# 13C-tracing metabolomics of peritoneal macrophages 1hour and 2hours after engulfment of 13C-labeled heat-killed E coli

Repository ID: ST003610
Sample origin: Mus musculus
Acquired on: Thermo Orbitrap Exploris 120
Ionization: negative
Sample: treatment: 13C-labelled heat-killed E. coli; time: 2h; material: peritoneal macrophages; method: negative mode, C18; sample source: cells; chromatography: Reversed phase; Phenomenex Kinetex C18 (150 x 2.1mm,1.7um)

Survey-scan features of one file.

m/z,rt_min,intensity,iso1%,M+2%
443.242,2.37,2.1e7,-,-
795.518,2.37,3.1e6,47,-
205.160,2.37,1.4e6,12,-
379.244,2.37,9.3e5,-,-
341.174,2.37,3.2e7,-,-
786.529,2.37,1.6e7,45,-
343.171,2.37,1.3e7,11,6
833.519,2.37,3.2e6,-,-
311.169,2.37,2.2e6,-,-
325.184,2.37,1.9e6,24,-
342.173,2.37,1.6e6,38,84
767.542,2.37,9.5e5,-,-
381.260,2.37,8.1e5,-,-
821.534,2.37,1.4e6,50,16
116.929,2.38,3.5e7,-,-
117.929,2.38,4.5e6,-,-
199.170,2.38,3.8e6,10,-
401.141,2.38,1.9e6,-,-
366.222,2.38,1.5e6,-,-
299.259,2.38,1.5e6,20,-
367.269,2.38,1.1e6,-,-
132.900,2.38,8.3e5,-,-
505.375,2.38,8.0e5,32,-
277.184,2.38,7.0e5,-,-
859.534,2.38,5.5e6,51,16
529.466,2.38,2.5e6,36,-
271.228,2.38,9.8e5,16,-
397.254,2.39,7.4e5,27,-
265.148,2.40,1.1e6,-,-
248.080,2.40,8.1e5,-,-
297.244,2.40,5.5e5,-,-
771.518,2.41,3.7e6,48,13
134.895,2.41,1.5e7,-,-
136.892,2.41,5.3e6,-,-
446.243,2.41,1.7e6,-,-
843.539,2.41,1.2e6,44,18
869.555,2.42,2.9e6,53,14
821.534,2.42,1.1e6,47,-
444.246,2.42,5.2e6,-,-
403.138,2.42,8.0e5,-,-
563.248,2.42,6.9e5,-,-
491.191,2.42,6.6e5,-,-
344.170,2.42,6.1e5,33,-
445.239,2.43,8.4e6,-,-
441.263,2.43,3.3e6,-,-
521.219,2.43,6.1e5,-,-
136.892,2.44,5.0e6,-,-
909.550,2.44,7.0e5,58,-
797.533,2.44,6.2e5,41,-
116.929,2.45,3.4e7,-,-
117.929,2.45,4.2e6,-,-
203.082,2.45,7.3e5,-,-
457.258,2.45,6.9e5,-,-
337.234,2.45,6.8e5,-,-
145.963,2.45,1.9e6,-,-
135.895,2.45,1.8e6,-,-
369.269,2.45,7.1e5,-,-
78.919,2.45,7.0e5,-,-
389.296,2.46,7.1e5,-,-
136.892,2.48,4.9e6,-,-
443.260,2.49,1.6e6,-,-
823.549,2.49,1.5e6,42,14
98.395,2.49,1.4e6,-,-
297.153,2.49,9.6e5,-,-
365.249,2.49,5.9e5,-,-
158.939,2.49,2.9e6,-,-
885.550,2.50,4.8e7,50,14
98.507,2.50,9.3e5,-,-
911.565,2.51,7.3e5,51,16
136.892,2.51,5.2e6,-,-
158.939,2.51,3.1e6,-,-
116.929,2.52,3.3e7,-,-
835.534,2.52,2.0e6,-,-
114.934,2.53,1.7e6,-,-
116.929,2.54,2.9e7,-,-
80.917,2.54,6.6e5,-,-
745.503,2.55,6.6e5,-,-
369.268,2.55,7.2e5,-,-
136.892,2.55,5.3e6,-,-
773.534,2.55,3.3e6,51,15
327.233,2.55,7.9e5,25,-
861.550,2.56,4.2e6,43,14
365.249,2.56,6.3e5,-,-
134.895,2.56,1.5e7,-,-
112.986,2.56,1.2e6,-,-
365.265,2.59,1.0e8,20,37
202.079,2.59,3.2e6,-,-
536.381,2.59,1.5e6,-,-
442.266,2.59,7.6e5,-,-
503.209,2.59,5.9e5,-,-
158.939,2.60,3.7e6,-,-
590.338,2.60,7.8e5,-,-
481.331,2.60,6.4e5,-,-
117.929,2.61,4.1e6,-,-
888.569,2.61,7.4e5,-,-
116.929,2.63,3.1e7,-,-
136.892,2.63,6.6e6,-,-
145.963,2.63,1.9e6,-,-
227.202,2.63,3.7e6,14,-
557.497,2.63,1.9e6,42,6
871.570,2.63,9.0e5,51,15
117.929,2.64,3.4e6,-,-
303.233,2.64,1.5e6,20,-
117.929,2.66,3.5e6,-,-
145.963,2.66,1.7e6,-,-
136.892,2.68,6.4e6,-,-
913.581,2.68,9.1e5,55,-
136.892,2.69,6.9e6,-,-
253.217,2.69,8.9e5,-,-
116.929,2.70,3.1e7,0,-
134.895,2.70,2.0e7,-,-
587.339,2.70,5.3e6,-,-
158.939,2.70,3.9e6,-,-
135.895,2.70,2.8e6,-,-
589.336,2.70,2.1e6,-,-
369.258,2.70,1.5e6,-,-
515.282,2.70,1.1e6,-,-
369.268,2.70,7.2e5,-,-
117.929,2.73,3.5e6,-,-
118.927,2.73,1.0e6,-,-
365.250,2.73,7.1e5,16,59
279.233,2.73,1.0e6,-,-
365.280,2.74,6.3e5,-,-
134.895,2.75,2.2e7,-,-
136.892,2.75,7.1e6,-,-
158.939,2.75,3.9e6,-,-
145.963,2.76,1.9e6,-,-
369.268,2.77,6.4e5,-,-
158.939,2.78,3.9e6,-,-
132.900,2.78,1.3e6,-,-
365.279,2.78,5.7e5,-,-
116.929,2.78,2.8e7,-,-
135.895,2.79,2.3e6,-,-
114.934,2.79,1.2e6,-,-
747.518,2.79,3.0e6,49,-
158.939,2.80,3.8e6,-,-
367.269,2.80,1.6e6,-,-
393.296,2.80,9.2e5,-,-
241.217,2.80,8.8e5,19,-
365.249,2.80,8.1e5,14,50
136.892,2.80,7.2e6,-,-
487.268,2.80,9.1e5,-,-
369.268,2.80,7.8e5,12,-
117.929,2.83,3.6e6,-,-
863.565,2.83,8.8e5,-,-
134.895,2.85,2.3e7,-,-
158.939,2.85,4.2e6,-,-
117.929,2.85,3.6e6,-,-
118.927,2.87,8.8e5,-,-
137.892,2.87,1.0e6,-,-
365.249,2.87,7.0e5,-,-
773.534,2.87,5.7e5,-,-
509.362,2.88,5.4e7,33,38
485.271,2.88,1.9e6,29,-
588.342,2.88,1.8e6,-,-
513.356,2.88,1.2e6,-,-
369.268,2.88,6.5e5,-,-
116.929,2.89,3.0e7,-,-
136.892,2.89,7.3e6,-,-
117.929,2.89,3.8e6,-,-
145.963,2.89,1.9e6,-,-
365.280,2.90,5.8e5,-,-
158.939,2.90,4.2e6,-,-
78.919,2.91,5.9e5,-,-
116.929,2.92,2.8e7,-,-
158.939,2.92,4.1e6,4,5
136.892,2.93,6.6e6,-,-
145.963,2.93,2.0e6,-,-
365.279,2.96,6.2e5,-,-
158.939,2.96,4.6e6,3,-
369.268,2.96,7.3e5,-,-
136.892,2.97,8.1e6,-,-
145.963,2.97,1.9e6,-,-
116.929,2.98,2.9e7,-,-
117.929,2.98,3.5e6,-,-
365.280,2.98,5.6e5,-,-
722.513,2.98,3.5e6,47,-
135.895,2.98,3.0e6,-,-
114.935,2.98,1.5e6,-,-
202.079,2.99,2.9e6,-,-
365.253,2.99,5.6e5,-,-
134.895,2.99,2.5e7,11,31
351.221,2.99,1.7e6,18,-
291.210,2.99,8.3e5,14,32
255.233,3.00,3.8e7,16,1
585.529,3.00,6.5e6,44,8
158.939,3.00,4.6e6,-,-
572.482,3.00,1.5e6,43,-
132.900,3.00,1.3e6,-,-
365.250,3.00,6.2e5,-,-
729.626,3.00,5.7e5,52,-
136.892,3.01,7.8e6,-,-
145.963,3.02,2.1e6,-,-
153.869,3.03,1.0e6,-,-
281.249,3.04,2.4e6,20,-
611.544,3.04,5.6e5,38,-
118.927,3.05,9.4e5,-,-
117.929,3.05,3.2e6,-,-
158.939,3.07,4.4e6,-,-
116.929,3.07,2.8e7,-,-
155.866,3.07,8.5e5,-,-
117.929,3.08,3.2e6,-,-
134.895,3.09,1.7e7,-,-
158.939,3.10,4.9e6,-,-
153.869,3.10,1.3e6,-,-
513.365,3.10,9.2e5,-,-
365.250,3.10,5.9e5,-,-
145.963,3.11,1.9e6,-,-
136.892,3.12,7.3e6,-,-
116.929,3.13,3.0e7,-,-
277.051,3.16,2.2e6,-,-
132.900,3.16,1.3e6,-,-
275.054,3.17,4.6e6,-,-
367.269,3.17,9.7e5,-,-
116.929,3.17,3.0e7,-,-
134.895,3.17,2.4e7,-,-
136.892,3.17,8.1e6,-,-
118.927,3.17,9.4e5,-,-
202.079,3.18,2.7e6,-,-
145.963,3.18,1.8e6,-,-
135.895,3.18,2.9e6,-,-
421.148,3.18,9.1e5,-,-
134.895,3.20,2.4e7,-,-
419.152,3.20,1.9e6,-,-
342.173,3.20,7.1e5,-,-
158.939,3.20,5.0e6,3,-
393.278,3.22,7.8e5,24,28
347.094,3.22,6.2e5,-,-
136.892,3.23,7.3e6,-,-
145.963,3.24,1.8e6,-,-
153.869,3.25,1.4e6,-,-
116.929,3.28,3.0e7,0,-
136.892,3.30,6.4e6,-,-
132.900,3.31,9.8e5,-,-
116.929,3.31,3.2e7,-,-
158.939,3.32,4.9e6,-,-
92.928,3.32,6.0e5,-,-
117.929,3.33,3.2e6,-,-
512.362,3.33,6.4e6,-,-
570.331,3.33,1.0e6,-,-
136.892,3.34,5.6e6,-,-
738.508,3.34,1.1e6,53,7
367.269,3.34,9.6e5,-,-
145.963,3.34,2.0e6,-,-
145.963,3.37,1.8e6,-,-
654.462,3.37,8.9e5,-,-
749.532,3.37,6.8e5,-,-
136.892,3.38,5.5e6,-,-
145.963,3.38,1.8e6,-,-
158.939,3.39,4.4e6,-,-
136.892,3.41,6.0e6,-,-
135.895,3.41,2.3e6,-,-
153.869,3.41,1.1e6,-,-
116.929,3.41,3.2e7,-,-
145.963,3.41,1.9e6,-,-
158.939,3.42,4.3e6,-,-
764.524,3.43,6.5e5,-,-
748.529,3.44,1.4e6,-,-
134.895,3.45,1.4e7,-,-
136.892,3.46,4.8e6,-,-
117.929,3.46,3.7e6,-,-
367.269,3.47,8.5e5,-,-
126.965,3.47,7.8e5,-,-
145.963,3.48,1.9e6,-,-
678.553,3.48,3.3e6,-,-
655.455,3.48,7.4e5,-,-
751.585,3.48,6.7e5,-,-
750.591,3.49,8.0e5,-,-
158.939,3.50,4.2e6,-,-
116.929,3.51,3.3e7,-,-
92.928,3.51,8.4e5,-,-
343.171,3.53,4.6e6,-,-
117.929,3.53,3.4e6,-,-
145.963,3.53,1.9e6,-,-
136.892,3.53,5.4e6,-,-
283.264,3.54,3.2e7,19,2
613.560,3.54,3.3e6,42,9
319.241,3.54,2.3e6,20,41
379.252,3.54,1.6e6,19,-
118.927,3.54,1.1e6,-,-
135.895,3.55,1.9e6,-,-
136.892,3.55,5.6e6,-,-
116.929,3.56,3.5e7,-,-
158.939,3.56,4.5e6,-,-
117.929,3.56,4.1e6,-,-
202.079,3.56,2.7e6,-,-
145.963,3.56,1.8e6,-,-
344.175,3.57,5.9e5,23,-
134.895,3.58,1.8e7,-,-
135.895,3.58,2.0e6,-,-
653.459,3.58,1.7e6,-,-
749.589,3.58,1.4e6,-,-
680.549,3.58,1.4e6,20,-
571.325,3.58,1.3e6,-,-
746.513,3.58,1.3e6,54,-
118.927,3.58,1.1e6,-,-
401.141,3.58,8.0e5,-,-
116.929,3.60,4.2e7,-,-
117.929,3.60,4.6e6,-,-
118.927,3.61,1.3e6,-,-
158.939,3.61,5.5e6,-,-
136.892,3.61,5.1e6,-,-
341.174,3.62,1.2e7,-,-
677.550,3.62,7.0e6,-,-
569.329,3.62,2.9e6,-,-
755.527,3.62,8.8e5,-,-
734.534,3.62,5.6e5,-,-
523.378,3.62,8.9e5,-,-
136.892,3.63,5.1e6,-,-
342.178,3.63,1.4e6,-,-
92.928,3.63,8.0e5,-,-
134.895,3.64,1.8e7,-,-
135.895,3.64,2.2e6,-,-
145.963,3.64,1.8e6,-,-
153.869,3.64,8.7e5,-,-
158.939,3.64,5.9e6,-,-
679.545,3.64,2.7e6,-,-
118.927,3.64,1.3e6,-,-
216.854,3.64,8.9e5,-,-
159.939,3.64,7.5e5,10,-
117.929,3.66,5.5e6,-,-
118.927,3.67,1.5e6,-,-
153.869,3.68,7.6e5,-,-
136.892,3.68,5.2e6,-,-
816.532,3.68,9.3e5,-,-
701.594,3.68,7.6e5,-,-
92.928,3.68,6.9e5,-,-
117.929,3.69,6.2e6,-,-
751.548,3.69,1.0e6,-,-
114.934,3.69,2.8e6,-,-
118.927,3.69,1.7e6,-,-
89.024,3.70,1.2e6,-,-
794.571,3.70,8.3e5,50,14
593.373,3.70,8.0e5,41,-
116.929,3.70,5.3e7,-,-
750.545,3.70,2.2e6,-,-
145.963,3.70,2.0e6,-,-
737.537,3.70,1.8e6,36,28
742.539,3.70,6.0e5,49,-
786.529,3.71,5.8e6,47,-
838.560,3.71,5.7e6,52,16
788.545,3.71,3.9e6,52,8
766.539,3.71,2.4e6,45,-
141.017,3.71,1.7e6,-,-
88.004,3.71,6.7e5,-,-
467.287,3.71,6.4e5,27,-
810.529,3.71,3.0e6,52,-
812.545,3.71,2.0e6,51,17
155.002,3.71,1.4e6,-,-
760.513,3.71,1.3e6,45,-
836.545,3.71,1.1e6,53,-
165.019,3.71,7.2e5,-,-
834.529,3.71,6.7e5,55,-
130.957,3.71,5.9e5,-,-
103.040,3.71,5.8e5,-,-
389.309,3.72,4.7e7,22,7
533.406,3.72,7.2e6,34,5
365.219,3.72,2.7e6,13,7
377.086,3.72,2.3e6,12,29
221.121,3.72,1.4e6,11,-
761.581,3.72,1.3e6,44,11
255.233,3.72,1.1e6,18,-
473.385,3.72,9.5e5,29,-
375.294,3.72,1.1e7,20,4
519.391,3.72,4.0e6,29,5
305.197,3.72,2.8e6,11,5
351.203,3.72,1.6e6,-,-
94.925,3.72,7.2e5,-,-
449.294,3.72,5.5e5,-,-
141.017,3.73,6.7e6,-,-
141.017,3.74,1.0e7,4,1
136.892,3.74,8.4e6,-,-
127.001,3.74,2.1e6,3,-
196.901,3.74,6.8e5,-,-
134.895,3.75,2.7e7,-,-
200.893,3.75,4.0e6,-,-
516.956,3.75,1.0e6,31,84
118.924,3.75,3.8e6,-,-
135.895,3.75,3.0e6,5,35
132.900,3.75,1.4e6,-,-
201.893,3.75,6.9e5,-,-
482.255,3.75,6.6e5,61,-
134.895,3.76,2.6e7,-,-
122.970,3.76,1.9e6,-,-
360.839,3.76,1.7e6,27,29
96.960,3.76,1.1e6,-,-
299.099,3.76,6.5e5,-,-
239.078,3.77,2.3e6,-,-
474.793,3.77,7.3e5,28,73
180.941,3.77,9.7e5,-,-
98.972,3.77,1.9e6,-,-
276.875,3.78,3.7e6,-,-
178.945,3.78,1.5e6,-,-
198.897,3.78,1.2e6,-,-
278.870,3.78,1.1e6,-,-
238.912,3.78,8.6e5,-,-
277.874,3.78,7.1e5,8,32
236.916,3.79,8.9e5,-,-
197.808,3.79,7.6e5,-,-
340.796,3.79,7.1e5,17,38
